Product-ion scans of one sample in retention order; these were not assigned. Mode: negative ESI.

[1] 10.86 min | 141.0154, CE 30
strong (>30%): 80.3352 136.0552

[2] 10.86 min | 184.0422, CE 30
strong (>30%): 184.0422
medium (5-30%): 76.9685 166.0314
weak (<5%): 94.9788 155.9250 182.0263

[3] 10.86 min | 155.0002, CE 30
strong (>30%): 72.9916
medium (5-30%): 73.0279

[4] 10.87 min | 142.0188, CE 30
strong (>30%): 103.9278 112.8803 114.3970

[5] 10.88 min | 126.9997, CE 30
strong (>30%): 74.9850

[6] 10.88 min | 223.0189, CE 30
strong (>30%): 141.0154
weak (<5%): 99.0045 141.0510

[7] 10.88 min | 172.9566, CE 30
strong (>30%): 154.9458
medium (5-30%): 172.9566

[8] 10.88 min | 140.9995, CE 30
strong (>30%): 76.9875 89.0887 106.0389 128.8892

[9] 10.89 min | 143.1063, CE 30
strong (>30%): 143.1064
medium (5-30%): 73.3094 80.3961 107.2444

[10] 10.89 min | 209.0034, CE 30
strong (>30%): 126.9997
medium (5-30%): 141.0154
weak (<5%): 76.9684 127.0363 166.9820 191.0550

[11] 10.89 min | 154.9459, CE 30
strong (>30%): 154.9459
medium (5-30%): 72.9915
weak (<5%): 72.5959 73.0279 145.3857

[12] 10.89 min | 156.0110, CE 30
strong (>30%): 92.0490 156.0110
weak (<5%): 78.9716 79.9796

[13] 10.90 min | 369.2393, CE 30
strong (>30%): 87.7579 100.6720 107.4628 173.8072

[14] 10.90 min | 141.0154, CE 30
strong (>30%): 103.3764 125.5440

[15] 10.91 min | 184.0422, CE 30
strong (>30%): 184.0422
medium (5-30%): 76.9684 166.0313
weak (<5%): 94.9787 102.9071 182.0274

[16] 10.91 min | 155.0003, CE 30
strong (>30%): 72.9917
medium (5-30%): 73.0278 111.1296

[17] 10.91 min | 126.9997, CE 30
strong (>30%): 85.6536

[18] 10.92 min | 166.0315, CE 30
strong (>30%): 91.9766 148.0215 164.0157 166.0312

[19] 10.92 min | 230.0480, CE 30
strong (>30%): 81.4648 85.4357 88.0401 122.8013 148.3144 155.5967 184.0432 203.1868

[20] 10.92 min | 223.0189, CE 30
strong (>30%): 141.0153
weak (<5%): 99.0049 141.0496

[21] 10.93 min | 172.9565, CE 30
strong (>30%): 154.9458
medium (5-30%): 172.9565

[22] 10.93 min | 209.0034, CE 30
strong (>30%): 126.9997
medium (5-30%): 127.0364 141.0155
weak (<5%): 166.9827 191.0553

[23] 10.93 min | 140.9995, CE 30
strong (>30%): 73.7911 87.7297 121.4248

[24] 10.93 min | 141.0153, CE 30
strong (>30%): 87.4961 100.7751 102.3443 115.6125

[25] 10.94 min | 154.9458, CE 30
strong (>30%): 154.9459
medium (5-30%): 72.9915 73.0280
weak (<5%): 85.9997 113.0593

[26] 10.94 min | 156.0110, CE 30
strong (>30%): 92.0490 156.0110
weak (<5%): 78.9719 79.9796

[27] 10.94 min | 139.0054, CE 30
strong (>30%): 96.9585
medium (5-30%): 139.0054
weak (<5%): 100.9904 109.4305 120.3217

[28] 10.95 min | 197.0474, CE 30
strong (>30%): 115.0388 115.0748 154.9456 176.9275
medium (5-30%): 81.9263 139.0049

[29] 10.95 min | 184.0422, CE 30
strong (>30%): 184.0422
medium (5-30%): 76.9685 166.0316
weak (<5%): 83.8770 94.9792 182.0261

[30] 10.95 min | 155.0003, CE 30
strong (>30%): 72.9915
medium (5-30%): 73.0278 76.9685 94.9793 113.0598

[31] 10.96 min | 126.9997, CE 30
strong (>30%): 88.1945 94.2792

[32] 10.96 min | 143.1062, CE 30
strong (>30%): 143.1063
medium (5-30%): 72.2970 77.8599 99.5193 100.9729 136.6423

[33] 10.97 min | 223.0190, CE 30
strong (>30%): 141.0154
weak (<5%): 99.0048

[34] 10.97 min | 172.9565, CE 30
strong (>30%): 154.9458
medium (5-30%): 172.9564

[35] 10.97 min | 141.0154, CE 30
strong (>30%): 70.0922 107.2788 107.3039

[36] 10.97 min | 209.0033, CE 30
strong (>30%): 126.9997
medium (5-30%): 141.0151
weak (<5%): 76.9686 84.9894

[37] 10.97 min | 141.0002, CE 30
strong (>30%): 96.6452 99.5642 125.0904

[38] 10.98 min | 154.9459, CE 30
strong (>30%): 154.9459
medium (5-30%): 72.9916
weak (<5%): 73.0277 111.0427

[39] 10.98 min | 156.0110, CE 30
strong (>30%): 92.0491 156.0110
weak (<5%): 78.9718 79.9796

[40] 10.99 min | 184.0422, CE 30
strong (>30%): 184.0423
medium (5-30%): 76.9684 166.0316
weak (<5%): 94.9790 131.0484 182.0264

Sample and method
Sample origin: Homo sapiens
MS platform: Thermo Q Exactive Plus Orbitrap
Preparation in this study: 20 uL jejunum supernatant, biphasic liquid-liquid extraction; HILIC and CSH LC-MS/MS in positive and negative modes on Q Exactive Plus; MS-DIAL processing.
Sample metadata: method: CSH, negative mode; material: jejunum lumen supernatant; time: time point 1; factor: Time point 1
Project: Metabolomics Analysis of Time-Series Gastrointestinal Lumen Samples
